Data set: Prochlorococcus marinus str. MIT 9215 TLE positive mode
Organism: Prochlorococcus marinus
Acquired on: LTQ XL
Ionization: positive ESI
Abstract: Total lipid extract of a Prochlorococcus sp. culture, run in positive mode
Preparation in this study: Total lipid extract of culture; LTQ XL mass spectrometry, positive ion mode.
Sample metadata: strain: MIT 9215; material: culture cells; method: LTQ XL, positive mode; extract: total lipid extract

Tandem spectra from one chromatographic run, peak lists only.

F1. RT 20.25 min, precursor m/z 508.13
	283.0593 (4)
	303.1293 (11)
	309.1770 (7)
	310.2305 (11)
	311.3223 (5)
	327.1640 (28)
	328.1652 (86)
	329.2617 (50)
	337.2491 (11)
	369.2325 (6)
	472.2249 (44)
	473.2939 (14)
	479.3496 (5)
	480.2999 (4)
	481.3800 (5)
	489.0138 (8)
	489.8694 (100)
	490.8820 (29)

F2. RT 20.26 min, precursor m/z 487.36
	185.0491 (81)
	185.9745 (9)
	203.0551 (11)
	259.1398 (61)
	260.0184 (6)
	292.1787 (4)
	325.2269 (100)
	332.3749 (7)
	360.3002 (10)
	394.0756 (4)
	413.4903 (10)
	426.9473 (4)
	440.2777 (7)
	446.0748 (4)
	451.1373 (9)
	454.3788 (5)
	469.2157 (48)
	470.3173 (17)

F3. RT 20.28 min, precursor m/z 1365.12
	545.4698 (14)
	546.7944 (19)
	547.5313 (100)
	548.5150 (73)
	549.4886 (35)
	763.5157 (18)
	799.3683 (19)
	817.4657 (24)
	899.3254 (30)
	1224.1990 (12)
	1318.9805 (13)
	1324.1284 (13)
	1327.7194 (17)
	1328.7593 (14)
	1330.6146 (15)
	1345.0829 (16)
	1345.8303 (16)
	1346.8104 (20)

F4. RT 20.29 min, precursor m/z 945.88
	607.8437 (26)
	665.7263 (99)
	666.4681 (100)
	667.3430 (49)
	690.8749 (22)
	734.9782 (19)
	782.7281 (16)
	883.2025 (17)
	884.4815 (22)
	900.5256 (30)
	903.0395 (21)
	908.2573 (21)
	917.5598 (17)
	923.1494 (17)
	926.4616 (40)
	927.1464 (30)
	927.7674 (28)
	929.2671 (19)

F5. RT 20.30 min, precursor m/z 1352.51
	521.4224 (5)
	533.5137 (14)
	535.4690 (82)
	536.5117 (6)
	547.5060 (100)
	548.4852 (11)
	549.5908 (24)
	550.5354 (16)
	609.3016 (23)
	1072.1251 (5)
	1289.9604 (4)
	1309.2109 (4)
	1315.1477 (10)
	1318.0543 (4)
	1318.9631 (5)
	1321.2661 (5)
	1332.6071 (5)
	1333.4933 (4)

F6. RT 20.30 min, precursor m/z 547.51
	149.0827 (6)
	160.9216 (20)
	163.0063 (19)
	177.1083 (7)
	195.2114 (7)
	208.9532 (4)
	217.2317 (8)
	219.1815 (14)
	235.2952 (5)
	237.1636 (100)
	238.1945 (3)
	293.3031 (26)
	473.5309 (22)
	474.4376 (3)
	531.2553 (5)

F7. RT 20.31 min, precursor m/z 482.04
	285.2552 (5)
	303.1051 (100)
	447.3824 (6)
	464.0901 (12)
	464.8599 (48)

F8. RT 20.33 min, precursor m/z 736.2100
	480.1857 (1)
	487.3873 (3)
	541.8103 (3)
	545.5025 (3)
	546.4838 (27)
	547.4929 (100)
	555.6888 (1)
	593.8062 (2)
	643.4028 (2)
	663.4454 (10)
	675.4636 (2)
	689.4100 (4)
	699.9556 (2)
	702.6071 (1)
	716.2964 (3)
	717.3376 (10)
	718.2042 (25)
	719.2885 (29)

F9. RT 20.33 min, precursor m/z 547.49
	153.1593 (2)
	163.0989 (4)
	173.0663 (7)
	187.1490 (2)
	190.9566 (2)
	219.2291 (15)
	237.2773 (100)
	238.1914 (5)
	275.0251 (2)
	277.2620 (4)
	293.3070 (5)
	295.7117 (4)
	308.0629 (6)
	355.1479 (4)
	357.6860 (5)
	405.0698 (3)
	473.4877 (14)
	491.3644 (10)

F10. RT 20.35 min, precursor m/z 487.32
	185.0182 (85)
	186.0096 (28)
	258.9982 (56)
	287.2473 (5)
	292.2429 (6)
	319.3339 (6)
	325.2077 (100)
	326.3306 (42)
	371.2441 (9)
	375.0385 (6)
	417.8259 (8)
	421.9290 (7)
	427.0416 (7)
	441.4521 (11)
	444.3601 (5)
	468.4759 (14)
	469.3113 (68)
	470.0451 (23)

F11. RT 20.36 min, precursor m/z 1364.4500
	545.4931 (18)
	547.4285 (100)
	548.4078 (10)
	549.4893 (25)
	644.2827 (6)
	799.4189 (8)
	811.4255 (6)
	817.3961 (6)
	825.4311 (10)
	843.4756 (6)
	899.1885 (12)
	1107.7434 (6)
	1325.7417 (7)
	1326.9150 (9)
	1329.4387 (6)
	1331.6470 (7)
	1344.2266 (8)
	1345.6978 (9)

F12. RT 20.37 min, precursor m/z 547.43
	149.1437 (55)
	167.1989 (15)
	217.0285 (8)
	219.1982 (100)
	230.9178 (22)
	239.0812 (4)
	247.1235 (7)
	291.2725 (26)
	293.1745 (9)
	310.9030 (26)
	473.5491 (88)
	491.5129 (16)
